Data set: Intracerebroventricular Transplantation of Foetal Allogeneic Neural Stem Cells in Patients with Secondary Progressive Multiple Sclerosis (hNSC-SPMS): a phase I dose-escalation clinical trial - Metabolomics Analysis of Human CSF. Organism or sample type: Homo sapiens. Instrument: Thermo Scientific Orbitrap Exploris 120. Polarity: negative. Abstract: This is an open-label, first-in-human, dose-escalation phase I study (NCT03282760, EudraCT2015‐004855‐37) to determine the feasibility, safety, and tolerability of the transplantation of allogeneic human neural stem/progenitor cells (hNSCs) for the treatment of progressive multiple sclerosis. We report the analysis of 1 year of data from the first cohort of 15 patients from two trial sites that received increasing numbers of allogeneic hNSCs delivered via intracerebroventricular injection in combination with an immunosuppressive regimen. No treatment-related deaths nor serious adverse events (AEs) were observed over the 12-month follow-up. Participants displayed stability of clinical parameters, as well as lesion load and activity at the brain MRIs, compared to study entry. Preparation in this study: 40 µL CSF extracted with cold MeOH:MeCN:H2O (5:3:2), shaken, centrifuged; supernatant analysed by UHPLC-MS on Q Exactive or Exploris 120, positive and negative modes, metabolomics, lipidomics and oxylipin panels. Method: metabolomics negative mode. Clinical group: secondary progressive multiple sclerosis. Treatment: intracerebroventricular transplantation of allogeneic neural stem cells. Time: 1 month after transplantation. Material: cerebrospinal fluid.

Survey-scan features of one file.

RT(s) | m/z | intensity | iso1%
214 | 535.4023 | 8.5e4 | -
214 | 839.0828 | 7.0e4 | 84
214 | 143.0350 | 6.6e4 | -
214 | 94.9808 | 9.7e4 | -
214 | 115.9208 | 8.2e4 | -
214 | 116.9509 | 6.8e4 | -
215 | 857.0923 | 5.3e5 | 72
215 | 158.8709 | 1.8e5 | -
215 | 160.8679 | 1.2e5 | -
215 | 731.0665 | 6.9e4 | -
215 | 512.3619 | 2.1e5 | -
215 | 821.1164 | 1.5e5 | 72
215 | 121.0296 | 8.1e4 | -
215 | 352.2062 | 6.5e4 | -
215 | 149.0608 | 6.4e4 | -
215 | 735.1442 | 4.3e5 | 60
215 | 371.0660 | 2.4e5 | -
215 | 126.9050 | 4.8e5 | -
215 | 449.2945 | 1.0e5 | -
215 | 116.9441 | 8.0e4 | -
215 | 344.1748 | 7.4e4 | -
216 | 118.9327 | 1.2e6 | -
216 | 99.9257 | 6.5e5 | -
216 | 89.0244 | 5.2e5 | -
216 | 201.9575 | 2.2e5 | -
216 | 449.3404 | 2.1e5 | 28
216 | 459.3691 | 1.3e5 | -
216 | 474.3882 | 1.2e5 | -
216 | 277.1843 | 1.1e5 | -
216 | 855.1132 | 8.1e4 | 82
216 | 367.2154 | 6.7e4 | -
216 | 401.1407 | 6.3e4 | -
216 | 132.8679 | 1.2e6 | -
216 | 873.1069 | 1.6e5 | 52
216 | 256.2363 | 1.2e5 | -
216 | 871.1089 | 1.1e5 | 88
216 | 877.5087 | 7.3e4 | -
216 | 128.0354 | 8.1e4 | -
217 | 116.9123 | 7.4e4 | -
217 | 116.9060 | 7.0e4 | -
217 | 112.9856 | 1.2e6 | -
217 | 803.0871 | 9.4e5 | 69
217 | 748.1491 | 8.7e5 | 67
217 | 134.8648 | 6.7e5 | -
217 | 136.8632 | 3.1e5 | -
217 | 523.0622 | 1.4e5 | -
217 | 295.2643 | 1.2e5 | -
217 | 221.8005 | 1.1e5 | -
217 | 214.8328 | 6.9e4 | -
217 | 173.0456 | 6.4e4 | -
218 | 685.1517 | 9.5e5 | 60
218 | 505.0514 | 5.0e5 | 37
218 | 125.8991 | 4.7e5 | -
218 | 861.0744 | 4.7e5 | 70
218 | 667.1414 | 4.2e5 | 67
218 | 212.8348 | 7.0e4 | -
218 | 655.1221 | 6.4e4 | -
218 | 806.1350 | 6.5e5 | 65
218 | 127.8973 | 2.8e5 | -
218 | 101.0245 | 2.3e5 | -
218 | 174.9340 | 1.2e5 | -
218 | 253.2173 | 1.1e5 | -
218 | 223.7983 | 1.0e5 | -
218 | 287.9944 | 9.5e4 | -
218 | 125.9003 | 7.0e5 | -
218 | 902.5214 | 1.3e5 | -
218 | 792.5319 | 1.3e5 | 77
218 | 100.9259 | 1.1e5 | -
218 | 768.5314 | 1.0e5 | -
218 | 132.9235 | 1.0e5 | -
218 | 854.5917 | 9.8e4 | -
218 | 794.5477 | 8.7e4 | -
218 | 900.5066 | 6.9e4 | -
218 | 114.9493 | 4.0e5 | -
218 | 179.0562 | 1.1e5 | -
219 | 114.9363 | 5.7e5 | -
219 | 419.1515 | 1.3e5 | -
219 | 389.0762 | 1.5e5 | -
219 | 207.1058 | 1.4e5 | -
219 | 117.9327 | 2.3e5 | -
219 | 146.9119 | 1.8e5 | -
219 | 509.1186 | 1.3e5 | -
219 | 709.0916 | 4.9e5 | 37
219 | 732.1182 | 4.6e5 | 68
219 | 731.1209 | 4.2e5 | -
219 | 805.1042 | 3.0e5 | -
219 | 731.0660 | 2.9e5 | 57
219 | 298.0506 | 2.8e5 | -
219 | 92.0216 | 2.7e5 | -
219 | 749.5322 | 2.2e5 | -
219 | 718.1047 | 1.7e5 | -
220 | 808.1921 | 1.1e6 | -
220 | 824.1454 | 8.4e5 | 58
220 | 761.1490 | 7.1e5 | 55
220 | 860.0911 | 3.2e5 | -
220 | 822.1173 | 3.1e5 | 70
220 | 599.0602 | 2.6e5 | -
220 | 92.0254 | 1.8e5 | -
220 | 821.2111 | 1.6e5 | -
220 | 653.0892 | 1.4e5 | -
